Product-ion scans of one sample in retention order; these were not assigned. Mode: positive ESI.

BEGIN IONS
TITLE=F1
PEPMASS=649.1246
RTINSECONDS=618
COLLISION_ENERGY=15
174.937 100
216.838 52
242.926 55
441.025 57
446.878 73
455.866 80
511.327 82
597.689 59
630.843 66
646.460 64
END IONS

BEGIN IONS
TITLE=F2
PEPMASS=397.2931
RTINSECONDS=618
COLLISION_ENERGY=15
157.069 100
189.025 56
191.904 33
231.061 36
249.825 67
261.074 56
277.153 40
283.260 33
304.224 36
397.296 56
END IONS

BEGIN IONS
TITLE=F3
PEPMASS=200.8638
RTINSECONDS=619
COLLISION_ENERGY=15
102.094 67
119.023 44
132.083 59
149.082 67
149.106 39
159.091 49
170.098 100
187.097 39
187.113 39
194.246 95
END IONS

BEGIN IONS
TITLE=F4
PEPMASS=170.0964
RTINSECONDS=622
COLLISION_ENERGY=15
102.857 17
106.066 12
112.144 29
119.134 15
132.886 10
144.031 25
144.082 24
152.061 13
168.077 11
170.094 100
END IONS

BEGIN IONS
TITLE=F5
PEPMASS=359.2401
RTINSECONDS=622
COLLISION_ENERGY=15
134.135 22
146.031 11
232.961 18
271.114 12
273.097 15
273.114 14
275.099 11
307.849 17
327.652 12
359.241 100
END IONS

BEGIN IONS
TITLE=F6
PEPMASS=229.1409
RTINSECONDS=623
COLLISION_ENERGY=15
107.059 92
113.107 63
123.067 79
143.084 63
147.087 63
148.091 82
159.103 100
174.099 95
175.133 87
213.110 95
END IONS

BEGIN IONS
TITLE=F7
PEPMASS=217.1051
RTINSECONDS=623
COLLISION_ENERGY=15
130.069 91
132.083 91
135.093 46
137.039 54
144.073 71
159.044 57
159.109 94
173.108 94
176.133 63
178.123 100
END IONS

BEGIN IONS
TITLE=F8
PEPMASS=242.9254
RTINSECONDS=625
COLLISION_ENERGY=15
109.093 45
117.981 52
123.854 43
148.085 82
175.110 100
178.894 71
185.202 48
198.109 61
211.124 93
222.165 55
END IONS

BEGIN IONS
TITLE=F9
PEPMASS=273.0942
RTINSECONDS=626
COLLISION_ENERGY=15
137.073 49
154.082 52
159.097 32
162.935 58
174.095 47
181.090 40
200.114 34
206.145 72
256.172 38
273.093 100
END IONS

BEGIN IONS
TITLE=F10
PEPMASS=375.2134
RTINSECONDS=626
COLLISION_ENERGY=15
149.888 44
170.964 44
231.121 65
232.976 42
235.839 100
245.193 77
255.239 95
260.990 49
304.156 40
338.079 51
END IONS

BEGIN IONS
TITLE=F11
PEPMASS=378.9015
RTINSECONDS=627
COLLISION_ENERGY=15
124.086 51
134.097 54
155.074 65
184.892 63
193.872 91
196.043 51
209.148 100
270.973 60
310.254 49
356.280 60
END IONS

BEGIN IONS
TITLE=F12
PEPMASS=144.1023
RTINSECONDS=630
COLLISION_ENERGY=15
103.957 100
105.955 64
131.060 46
144.099 52
END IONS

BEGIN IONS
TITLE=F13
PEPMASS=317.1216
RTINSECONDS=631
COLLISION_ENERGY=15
180.989 16
184.892 18
212.118 26
217.109 25
271.098 16
272.213 23
277.061 17
280.968 51
303.249 18
317.126 100
END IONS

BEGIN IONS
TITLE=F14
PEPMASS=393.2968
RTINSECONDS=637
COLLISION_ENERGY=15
121.104 53
125.009 39
174.126 42
190.095 75
245.084 68
283.218 39
358.963 73
361.254 40
393.291 94
393.302 100
END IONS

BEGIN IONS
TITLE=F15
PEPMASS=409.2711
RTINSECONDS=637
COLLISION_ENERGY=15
122.927 37
183.784 22
219.841 34
239.062 69
295.711 100
302.788 47
343.919 49
346.137 24
347.273 24
361.731 22
END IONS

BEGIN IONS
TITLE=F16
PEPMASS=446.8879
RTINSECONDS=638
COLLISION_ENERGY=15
130.947 100
226.042 42
255.997 58
278.837 44
312.945 89
352.918 62
361.324 73
368.304 82
369.313 64
404.190 49
END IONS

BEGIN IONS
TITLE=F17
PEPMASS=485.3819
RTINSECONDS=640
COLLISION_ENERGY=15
147.066 71
154.967 43
214.846 33
226.947 67
250.236 67
429.140 38
442.830 62
485.386 100
END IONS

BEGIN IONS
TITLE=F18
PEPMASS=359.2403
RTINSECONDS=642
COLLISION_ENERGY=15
124.087 13
129.944 20
196.791 19
222.779 21
230.141 13
318.690 16
349.350 17
357.318 14
359.237 100
359.243 50
END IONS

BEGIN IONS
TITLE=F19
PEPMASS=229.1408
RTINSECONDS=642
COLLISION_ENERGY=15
108.053 53
132.060 49
148.947 70
159.105 100
160.084 31
160.090 51
172.090 40
173.085 32
174.126 48
229.143 94
END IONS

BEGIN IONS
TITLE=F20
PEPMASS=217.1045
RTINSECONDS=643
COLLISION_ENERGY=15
135.928 60
137.108 57
149.881 45
158.096 52
160.092 61
164.104 100
173.096 55
174.128 55
177.052 67
202.081 58
END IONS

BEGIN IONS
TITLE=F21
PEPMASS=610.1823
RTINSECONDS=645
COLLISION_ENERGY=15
147.067 26
221.085 88
266.998 74
267.998 30
281.053 26
282.055 30
355.068 100
356.067 22
356.080 23
357.065 27
END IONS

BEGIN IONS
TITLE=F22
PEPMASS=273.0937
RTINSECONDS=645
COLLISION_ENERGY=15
111.905 56
117.068 50
151.096 86
156.065 81
196.116 100
201.147 67
206.143 58
212.812 63
218.167 56
228.232 89
END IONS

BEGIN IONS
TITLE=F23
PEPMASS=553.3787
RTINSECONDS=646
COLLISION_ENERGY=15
148.037 17
209.200 18
284.823 9
292.020 9
324.259 11
349.012 11
375.329 17
538.094 13
542.255 14
553.380 100
END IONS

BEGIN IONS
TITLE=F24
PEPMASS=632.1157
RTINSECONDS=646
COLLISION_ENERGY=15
125.959 7
173.838 7
206.885 8
243.963 8
315.992 7
432.147 7
465.259 11
539.750 8
602.825 16
632.115 100
END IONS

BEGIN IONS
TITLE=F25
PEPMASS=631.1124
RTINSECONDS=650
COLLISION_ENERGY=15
237.018 17
267.838 10
315.267 8
359.080 8
383.206 9
386.120 11
408.299 10
467.569 8
479.439 10
631.113 100
END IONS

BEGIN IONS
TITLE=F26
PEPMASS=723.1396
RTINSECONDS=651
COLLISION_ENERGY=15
255.064 56
301.785 59
328.401 59
355.946 59
444.795 88
490.857 56
536.886 100
574.953 71
611.568 59
661.927 76
END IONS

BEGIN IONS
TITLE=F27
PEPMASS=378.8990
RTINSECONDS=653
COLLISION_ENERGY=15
118.979 80
166.088 68
176.209 61
201.256 59
222.090 66
225.016 98
239.203 79
310.828 79
319.679 100
333.991 70
END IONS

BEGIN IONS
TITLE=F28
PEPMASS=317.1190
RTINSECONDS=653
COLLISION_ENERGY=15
135.162 29
148.107 43
184.891 30
221.052 20
232.778 23
243.166 22
274.984 20
280.101 33
303.746 50
317.121 100
END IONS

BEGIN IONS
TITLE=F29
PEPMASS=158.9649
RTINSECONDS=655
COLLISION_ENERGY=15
115.054 100
116.057 38
122.075 52
132.071 36
133.077 45
142.068 62
144.057 55
146.086 55
END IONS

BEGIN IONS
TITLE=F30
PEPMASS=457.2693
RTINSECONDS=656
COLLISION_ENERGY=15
119.839 100
211.972 83
224.203 59
239.809 94
246.906 59
310.799 65
375.820 73
392.242 90
427.211 83
450.270 63
END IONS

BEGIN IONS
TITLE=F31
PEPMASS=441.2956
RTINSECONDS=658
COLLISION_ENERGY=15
121.065 57
137.031 45
248.068 100
302.810 62
375.169 62
375.232 34
383.092 40
419.369 60
423.134 43
441.290 38
END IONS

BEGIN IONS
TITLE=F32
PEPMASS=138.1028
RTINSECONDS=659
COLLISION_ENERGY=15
121.080 100
END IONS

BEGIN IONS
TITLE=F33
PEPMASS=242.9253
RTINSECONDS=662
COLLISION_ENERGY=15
103.029 50
124.087 76
134.073 67
135.093 69
137.082 64
149.108 100
161.096 57
162.099 76
162.115 60
187.100 50
END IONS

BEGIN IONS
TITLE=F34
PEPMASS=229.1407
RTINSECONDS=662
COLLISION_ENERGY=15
144.081 56
148.085 56
149.079 65
160.087 100
174.129 62
190.096 59
196.074 54
197.077 85
215.091 69
229.143 77
END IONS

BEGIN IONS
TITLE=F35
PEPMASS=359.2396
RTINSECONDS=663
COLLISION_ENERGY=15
119.087 10
235.152 11
249.020 11
263.088 7
271.843 6
345.296 7
359.239 100
END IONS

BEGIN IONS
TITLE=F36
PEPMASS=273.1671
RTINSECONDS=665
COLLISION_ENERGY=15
101.105 16
107.928 21
143.075 15
148.088 9
156.990 16
185.118 10
221.105 17
231.104 12
231.121 16
273.165 100
END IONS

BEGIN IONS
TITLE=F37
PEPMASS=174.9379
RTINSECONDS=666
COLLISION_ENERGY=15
106.067 60
107.004 48
109.075 50
117.091 45
128.049 100
133.076 45
135.015 86
136.101 62
144.078 67
162.089 76
END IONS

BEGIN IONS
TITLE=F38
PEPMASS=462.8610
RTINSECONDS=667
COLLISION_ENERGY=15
122.923 100
158.923 29
243.845 33
306.739 37
330.034 24
347.261 46
385.725 25
397.163 30
398.883 29
428.400 67
END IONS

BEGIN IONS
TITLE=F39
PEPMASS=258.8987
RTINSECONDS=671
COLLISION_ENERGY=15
104.051 40
146.095 46
187.137 100
198.117 64
200.111 80
200.118 50
202.122 74
232.131 46
246.125 52
247.176 38
END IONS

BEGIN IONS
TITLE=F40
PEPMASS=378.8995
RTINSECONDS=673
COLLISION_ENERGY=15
116.840 52
227.022 56
233.022 59
241.064 85
298.229 55
303.969 62
346.967 82
347.737 74
348.216 83
354.796 100
END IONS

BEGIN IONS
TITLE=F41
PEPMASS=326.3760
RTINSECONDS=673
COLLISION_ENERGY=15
131.920 41
158.084 39
160.078 35
170.985 25
186.224 30
233.145 28
270.852 43
310.188 34
311.230 49
326.378 100
END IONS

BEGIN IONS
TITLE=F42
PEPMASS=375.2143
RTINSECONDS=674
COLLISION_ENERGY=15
128.828 88
240.232 81
259.140 62
278.109 100
293.184 72
297.991 81
314.085 62
324.087 59
328.155 78
367.950 72
END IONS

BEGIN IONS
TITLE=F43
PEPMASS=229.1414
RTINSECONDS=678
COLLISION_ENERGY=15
108.938 77
109.077 100
117.148 37
132.080 71
134.952 37
147.091 45
157.072 67
174.095 63
186.127 63
202.060 43
END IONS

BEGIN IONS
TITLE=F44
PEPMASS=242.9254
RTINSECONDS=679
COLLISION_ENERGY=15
121.081 98
130.063 100
158.970 54
159.080 34
171.124 36
174.132 52
185.105 39
193.135 43
199.124 48
205.121 36
END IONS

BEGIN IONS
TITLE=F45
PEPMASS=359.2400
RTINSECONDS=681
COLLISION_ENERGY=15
127.147 29
173.208 28
220.154 27
225.966 27
233.983 34
235.795 25
311.013 29
315.988 26
321.785 27
359.238 100
END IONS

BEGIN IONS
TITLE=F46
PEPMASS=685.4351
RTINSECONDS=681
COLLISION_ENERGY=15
109.103 18
307.209 32
464.224 17
515.371 17
516.546 15
525.958 19
557.678 20
633.418 15
680.763 16
685.428 100
END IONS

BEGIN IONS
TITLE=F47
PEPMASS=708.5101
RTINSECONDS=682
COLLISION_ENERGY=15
407.460 53
495.264 99
527.763 76
529.507 50
551.323 70
558.268 48
643.107 79
663.439 52
663.458 52
664.449 100
END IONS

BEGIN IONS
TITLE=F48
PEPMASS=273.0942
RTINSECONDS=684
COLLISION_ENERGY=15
131.060 100
170.079 65
187.130 76
197.120 62
220.123 83
223.785 57
246.892 70
264.089 62
268.853 51
273.092 71
END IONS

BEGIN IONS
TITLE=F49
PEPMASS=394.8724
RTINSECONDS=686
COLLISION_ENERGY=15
106.952 100
182.080 53
267.122 50
321.121 75
339.246 86
348.162 57
350.238 71
377.265 79
END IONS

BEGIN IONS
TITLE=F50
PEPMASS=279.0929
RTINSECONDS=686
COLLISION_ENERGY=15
106.067 18
134.095 31
141.071 25
169.036 10
174.054 7
201.045 100
202.046 12
219.058 8
224.145 12
279.089 87
END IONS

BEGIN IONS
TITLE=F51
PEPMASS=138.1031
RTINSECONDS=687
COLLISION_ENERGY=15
121.077 90
138.103 100
END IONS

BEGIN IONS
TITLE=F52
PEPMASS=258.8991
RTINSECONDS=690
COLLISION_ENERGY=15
143.076 100
147.056 44
179.119 40
189.086 40
198.099 79
203.071 40
203.121 42
216.147 40
242.129 48
243.137 56
END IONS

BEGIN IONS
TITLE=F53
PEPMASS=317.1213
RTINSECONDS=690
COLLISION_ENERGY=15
120.082 11
122.098 11
145.868 17
147.092 12
184.895 13
222.105 17
234.102 10
275.162 13
300.269 21
317.120 100
END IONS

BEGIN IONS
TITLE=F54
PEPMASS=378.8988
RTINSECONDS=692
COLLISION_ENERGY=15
123.834 44
232.185 47
263.916 100
296.145 65
297.131 56
320.234 49
320.336 54
353.999 50
355.868 49
366.276 65
END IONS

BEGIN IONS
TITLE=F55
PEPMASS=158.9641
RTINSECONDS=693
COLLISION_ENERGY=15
102.037 95
116.061 54
119.063 43
120.082 41
130.065 73
138.973 70
140.095 41
144.068 100
END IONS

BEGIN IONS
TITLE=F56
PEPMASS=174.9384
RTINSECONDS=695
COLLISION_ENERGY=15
117.059 55
121.077 74
132.058 46
134.097 65
136.023 100
138.092 70
145.077 74
145.088 46
149.108 65
160.077 72
END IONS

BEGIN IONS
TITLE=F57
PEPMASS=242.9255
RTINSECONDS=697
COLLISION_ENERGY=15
111.090 64
117.059 41
124.089 51
135.093 95
158.207 76
168.066 61
169.087 59
201.051 46
202.128 100
228.889 95
END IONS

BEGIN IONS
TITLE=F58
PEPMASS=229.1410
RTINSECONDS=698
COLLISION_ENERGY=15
100.956 61
120.162 58
147.092 76
148.088 74
170.075 53
175.107 66
176.119 74
188.120 55
197.120 100
212.063 92
END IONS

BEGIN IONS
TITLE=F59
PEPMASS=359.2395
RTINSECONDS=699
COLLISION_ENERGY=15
134.099 8
225.033 7
242.179 23
257.135 8
314.259 11
314.993 18
316.144 8
319.136 6
359.237 100
END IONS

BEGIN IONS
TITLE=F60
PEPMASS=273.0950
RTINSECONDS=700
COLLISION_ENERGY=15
132.059 87
132.083 66
133.075 70
169.875 72
174.784 68
180.080 77
202.197 100
216.026 96
233.014 70
246.830 94
END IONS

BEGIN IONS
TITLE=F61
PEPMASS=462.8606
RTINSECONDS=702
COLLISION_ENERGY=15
106.950 100
122.923 69
214.787 87
227.002 51
293.095 82
316.176 67
381.147 33
381.357 33
419.404 53
437.232 64
END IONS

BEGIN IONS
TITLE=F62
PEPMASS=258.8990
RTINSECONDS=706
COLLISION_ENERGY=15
116.137 82
135.106 61
147.037 76
171.095 58
179.119 63
185.070 60
193.134 74
221.127 63
238.002 100
253.769 63
END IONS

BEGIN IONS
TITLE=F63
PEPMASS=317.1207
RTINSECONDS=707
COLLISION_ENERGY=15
147.019 19
156.041 25
182.872 21
208.112 19
233.194 26
317.118 100
END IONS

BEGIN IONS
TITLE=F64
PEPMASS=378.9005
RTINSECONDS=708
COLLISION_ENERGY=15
110.062 53
151.023 100
156.076 40
185.814 43
209.122 41
334.412 47
347.751 41
369.671 41
372.757 39
376.453 38
END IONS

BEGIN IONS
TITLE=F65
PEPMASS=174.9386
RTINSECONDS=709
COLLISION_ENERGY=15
115.053 72
131.062 72
133.086 78
133.099 61
134.092 100
135.091 59
136.020 69
137.096 53
144.080 84
158.096 100
END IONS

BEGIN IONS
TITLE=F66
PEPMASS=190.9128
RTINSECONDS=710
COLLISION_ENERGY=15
104.049 52
119.074 64
122.088 59
122.099 43
133.082 36
133.087 43
149.082 100
151.106 73
152.082 34
153.142 45
END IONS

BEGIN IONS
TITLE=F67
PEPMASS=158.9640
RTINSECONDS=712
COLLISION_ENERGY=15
100.078 35
105.043 37
106.042 39
106.054 100
117.056 39
121.086 43
129.073 31
141.137 41
147.074 57
150.159 41
END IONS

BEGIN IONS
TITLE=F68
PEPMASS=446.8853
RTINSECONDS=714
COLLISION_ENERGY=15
106.951 48
128.950 85
174.935 45
242.926 55
299.188 100
311.361 52
342.834 61
END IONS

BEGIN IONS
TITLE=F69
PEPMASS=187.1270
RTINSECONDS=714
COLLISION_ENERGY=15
121.074 59
133.071 75
145.078 47
147.084 72
148.087 47
150.076 72
157.064 100
161.118 53
168.047 56
184.188 84
END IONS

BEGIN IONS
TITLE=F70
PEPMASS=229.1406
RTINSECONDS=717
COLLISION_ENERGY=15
146.072 22
146.830 25
174.120 27
176.107 53
177.140 22
183.945 37
191.134 27
199.089 26
226.778 23
229.141 100
END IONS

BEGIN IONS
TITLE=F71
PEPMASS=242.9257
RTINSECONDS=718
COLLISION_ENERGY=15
115.057 100
144.084 42
163.088 78
170.043 81
173.108 47
188.122 89
189.140 81
204.106 42
209.092 81
226.126 42
END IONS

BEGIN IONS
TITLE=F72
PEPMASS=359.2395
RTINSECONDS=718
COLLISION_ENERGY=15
174.012 6
174.989 5
205.235 4
269.305 5
270.094 5
311.082 6
313.195 7
344.222 7
359.236 67
359.244 100
END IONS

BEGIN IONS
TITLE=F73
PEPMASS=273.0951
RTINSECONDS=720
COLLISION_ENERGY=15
120.149 100
122.000 74
124.035 49
147.090 54
157.946 77
164.046 62
175.212 58
199.941 48
202.082 58
211.204 68
END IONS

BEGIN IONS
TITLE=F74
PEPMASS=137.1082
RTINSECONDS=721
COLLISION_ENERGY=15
120.081 71
137.108 100
END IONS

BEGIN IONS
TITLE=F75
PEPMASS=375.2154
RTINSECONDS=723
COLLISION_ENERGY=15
106.951 61
202.104 69
219.137 64
224.027 61
235.052 69
241.024 61
274.190 61
289.126 100
302.189 64
332.200 58
END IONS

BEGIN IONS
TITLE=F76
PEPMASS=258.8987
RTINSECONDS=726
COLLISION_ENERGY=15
136.089 100
157.002 79
177.125 62
180.100 58
188.094 52
189.142 83
216.140 90
219.106 69
END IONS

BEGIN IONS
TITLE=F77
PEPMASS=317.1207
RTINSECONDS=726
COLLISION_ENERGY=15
135.067 14
201.050 15
231.162 38
234.115 47
251.939 21
253.200 19
279.161 16
280.950 21
286.247 19
317.116 100
END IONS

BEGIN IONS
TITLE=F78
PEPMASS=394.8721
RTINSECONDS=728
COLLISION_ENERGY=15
143.955 75
174.227 67
198.861 78
269.320 80
290.872 73
298.844 94
351.999 86
357.188 69
362.766 96
391.926 100
END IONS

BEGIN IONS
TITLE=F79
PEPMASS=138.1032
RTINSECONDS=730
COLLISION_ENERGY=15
138.103 100
END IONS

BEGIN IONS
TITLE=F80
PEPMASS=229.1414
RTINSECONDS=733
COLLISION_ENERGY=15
104.013 100
134.095 75
149.091 69
174.089 66
178.080 59
178.097 66
184.890 50
212.239 47
END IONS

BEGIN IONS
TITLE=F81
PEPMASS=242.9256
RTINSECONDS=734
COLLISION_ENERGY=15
117.068 45
147.094 41
165.114 43
175.137 100
185.073 66
188.003 43
191.131 95
197.111 61
213.117 48
227.135 43
END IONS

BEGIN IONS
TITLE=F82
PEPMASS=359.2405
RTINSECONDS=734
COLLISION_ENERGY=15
175.987 11
184.889 29
193.045 10
240.270 18
242.756 14
296.236 11
312.772 13
315.159 21
327.961 11
359.242 100
END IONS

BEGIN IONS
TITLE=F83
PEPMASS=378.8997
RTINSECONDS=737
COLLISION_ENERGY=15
157.990 98
181.817 57
184.212 52
186.920 62
248.985 100
284.043 57
307.275 55
337.897 57
339.701 52
347.183 76
END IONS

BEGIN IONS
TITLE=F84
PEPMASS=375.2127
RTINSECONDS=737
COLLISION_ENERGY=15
106.065 77
255.236 100
302.179 94
320.173 77
335.124 90
357.230 97
375.214 55
END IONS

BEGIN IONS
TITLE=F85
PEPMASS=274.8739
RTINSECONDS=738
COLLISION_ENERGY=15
107.006 52
108.065 39
122.924 30
123.027 42
161.096 42
173.052 36
201.046 100
215.159 40
230.154 51
231.101 33
END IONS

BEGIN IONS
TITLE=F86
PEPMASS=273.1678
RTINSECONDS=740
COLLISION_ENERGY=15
120.082 43
155.985 72
163.061 48
190.790 34
191.848 45
217.799 49
223.831 33
230.991 49
244.860 35
273.166 100
END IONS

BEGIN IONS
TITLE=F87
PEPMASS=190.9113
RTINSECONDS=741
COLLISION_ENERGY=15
106.068 50
109.079 39
112.098 33
118.063 33
135.043 50
135.090 100
135.119 67
149.110 56
161.081 31
172.113 44
END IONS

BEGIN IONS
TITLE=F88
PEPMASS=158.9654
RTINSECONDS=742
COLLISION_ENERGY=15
117.054 55
118.068 81
133.077 64
134.832 100
157.096 57
END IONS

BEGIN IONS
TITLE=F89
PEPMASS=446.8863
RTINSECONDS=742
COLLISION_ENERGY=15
106.953 100
245.054 49
289.125 40
379.205 65
403.196 37
END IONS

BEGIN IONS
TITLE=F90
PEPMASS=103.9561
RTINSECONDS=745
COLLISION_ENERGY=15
101.681 100
END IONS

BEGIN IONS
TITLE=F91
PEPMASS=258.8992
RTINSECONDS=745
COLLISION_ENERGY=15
130.066 91
136.094 56
136.110 35
156.080 48
159.097 100
161.109 76
165.099 41
172.048 39
172.114 80
216.112 39
END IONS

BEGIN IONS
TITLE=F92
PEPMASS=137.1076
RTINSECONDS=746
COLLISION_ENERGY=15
111.094 100
123.081 76
123.091 90
137.105 93
END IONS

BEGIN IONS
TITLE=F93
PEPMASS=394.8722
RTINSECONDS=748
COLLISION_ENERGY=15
211.767 51
212.037 41
221.836 78
262.835 100
277.769 45
316.668 58
335.775 59
369.889 70
381.962 67
390.785 71
END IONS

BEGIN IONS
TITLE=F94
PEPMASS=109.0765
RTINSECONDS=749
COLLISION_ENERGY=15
106.049 100
109.074 70
END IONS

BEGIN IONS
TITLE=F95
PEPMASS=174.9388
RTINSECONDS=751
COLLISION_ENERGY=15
109.011 65
117.058 100
135.002 85
135.016 59
137.106 85
144.118 57
145.090 72
147.090 72
148.084 59
150.102 80
END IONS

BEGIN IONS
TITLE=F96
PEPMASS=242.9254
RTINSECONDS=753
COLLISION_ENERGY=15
148.038 60
158.074 65
161.096 46
167.056 40
170.919 100
186.102 39
189.932 37
199.091 51
226.085 95
227.134 47
END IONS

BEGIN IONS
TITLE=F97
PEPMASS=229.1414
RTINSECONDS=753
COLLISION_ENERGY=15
119.874 55
119.898 55
132.082 58
149.106 83
156.081 100
160.996 55
173.106 38
174.129 70
185.105 38
197.061 40
END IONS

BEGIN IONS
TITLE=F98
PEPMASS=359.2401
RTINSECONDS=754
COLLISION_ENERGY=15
119.088 9
128.956 7
185.130 15
264.118 9
315.155 6
332.194 10
340.362 14
342.229 9
343.150 9
359.239 100
END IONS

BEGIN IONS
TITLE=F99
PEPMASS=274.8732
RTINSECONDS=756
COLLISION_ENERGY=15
110.104 42
142.075 33
156.081 24
171.094 31
173.052 44
183.037 44
192.117 24
201.047 100
212.095 28
255.138 33
END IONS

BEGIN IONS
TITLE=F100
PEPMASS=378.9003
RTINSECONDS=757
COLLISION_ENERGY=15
151.960 100
212.997 51
251.730 39
251.808 46
282.833 46
296.213 46
316.235 54
336.194 39
357.682 41
364.303 59
END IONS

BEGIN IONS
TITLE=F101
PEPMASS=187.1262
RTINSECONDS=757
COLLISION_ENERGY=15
109.078 49
129.042 51
130.067 66
132.067 100
143.071 43
147.107 43
150.100 74
155.075 74
159.067 66
162.088 91
END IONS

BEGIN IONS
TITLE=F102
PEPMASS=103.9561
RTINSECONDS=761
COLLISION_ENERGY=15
101.617 100
102.060 90
END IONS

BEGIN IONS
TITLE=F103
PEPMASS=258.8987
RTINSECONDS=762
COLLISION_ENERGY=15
100.047 61
134.102 58
136.090 100
158.097 78
165.034 55
171.077 86
184.092 83
212.755 61
243.188 81
244.079 78
END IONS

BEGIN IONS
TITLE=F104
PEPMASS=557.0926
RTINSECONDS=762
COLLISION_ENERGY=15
106.949 13
106.953 5
283.266 5
339.274 5
388.753 4
421.284 5
430.163 4
467.730 5
513.546 5
557.091 100
END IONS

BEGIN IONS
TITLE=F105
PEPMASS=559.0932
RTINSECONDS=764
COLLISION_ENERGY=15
122.928 67
222.962 45
231.202 50
269.834 45
327.669 56
403.815 45
469.423 53
527.412 77
559.087 100
559.098 48
END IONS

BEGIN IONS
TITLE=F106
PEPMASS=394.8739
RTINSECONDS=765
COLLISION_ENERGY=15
122.919 35
122.925 32
134.095 55
222.977 65
230.133 27
230.227 76
284.155 33
291.278 33
319.193 39
357.145 100
END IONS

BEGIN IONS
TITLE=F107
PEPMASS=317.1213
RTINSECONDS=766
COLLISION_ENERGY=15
121.074 20
164.080 8
174.129 7
179.151 8
184.889 6
220.179 8
222.001 12
248.038 6
283.031 10
317.120 100
END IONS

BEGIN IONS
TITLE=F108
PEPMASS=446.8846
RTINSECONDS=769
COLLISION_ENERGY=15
106.951 48
107.955 33
108.950 28
174.937 28
224.030 31
226.912 31
298.118 100
323.119 36
379.130 43
382.773 45
END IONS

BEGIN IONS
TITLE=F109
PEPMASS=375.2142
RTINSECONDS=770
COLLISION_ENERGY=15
130.064 76
130.073 54
158.968 97
161.082 39
202.887 42
218.128 74
260.230 100
288.080 89
293.188 71
375.219 45
END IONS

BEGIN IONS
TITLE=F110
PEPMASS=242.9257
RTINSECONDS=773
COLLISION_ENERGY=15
117.070 41
177.112 60
179.206 36
200.084 64
201.070 52
202.107 36
202.130 50
228.105 72
240.096 100
241.051 88
END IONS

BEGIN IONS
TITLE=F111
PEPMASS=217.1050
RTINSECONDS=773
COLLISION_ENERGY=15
122.092 26
162.110 22
174.057 21
175.032 22
176.084 19
183.072 19
188.082 27
189.106 100
195.153 43
217.102 69
END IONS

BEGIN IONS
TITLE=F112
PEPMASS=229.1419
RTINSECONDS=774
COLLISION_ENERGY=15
115.056 85
120.081 64
124.077 100
130.063 77
144.085 69
148.091 100
151.110 65
168.193 81
170.092 73
186.102 73
END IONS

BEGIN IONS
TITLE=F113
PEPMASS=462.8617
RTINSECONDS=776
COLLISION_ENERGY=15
122.926 89
195.828 55
272.736 48
279.042 50
289.130 57
329.107 55
332.992 46
410.677 98
416.282 100
421.716 61
END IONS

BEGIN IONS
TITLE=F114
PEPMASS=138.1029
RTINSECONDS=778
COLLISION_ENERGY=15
121.075 100
END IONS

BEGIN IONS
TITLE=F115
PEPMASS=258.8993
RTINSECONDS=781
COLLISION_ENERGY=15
124.087 100
133.077 63
144.081 59
160.115 61
161.842 55
162.095 52
186.093 50
200.088 64
223.101 77
241.114 80
END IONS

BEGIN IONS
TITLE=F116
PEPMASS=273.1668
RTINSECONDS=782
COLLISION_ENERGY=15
106.052 56
122.070 53
132.094 72
142.047 100
173.996 64
179.798 61
179.880 83
187.127 56
199.092 53
233.111 78
END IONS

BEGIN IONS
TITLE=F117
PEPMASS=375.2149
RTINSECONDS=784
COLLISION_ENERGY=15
135.901 100
178.134 76
191.815 83
202.124 85
234.825 85
238.012 80
277.206 83
359.034 89
365.374 85
368.677 89
END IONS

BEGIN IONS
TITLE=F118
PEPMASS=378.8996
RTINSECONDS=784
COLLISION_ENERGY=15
112.897 58
176.068 58
183.042 47
201.861 45
266.974 67
279.095 58
290.213 38
292.145 49
317.362 60
349.857 100
END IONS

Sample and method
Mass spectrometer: Waters SYNAPT G2-S
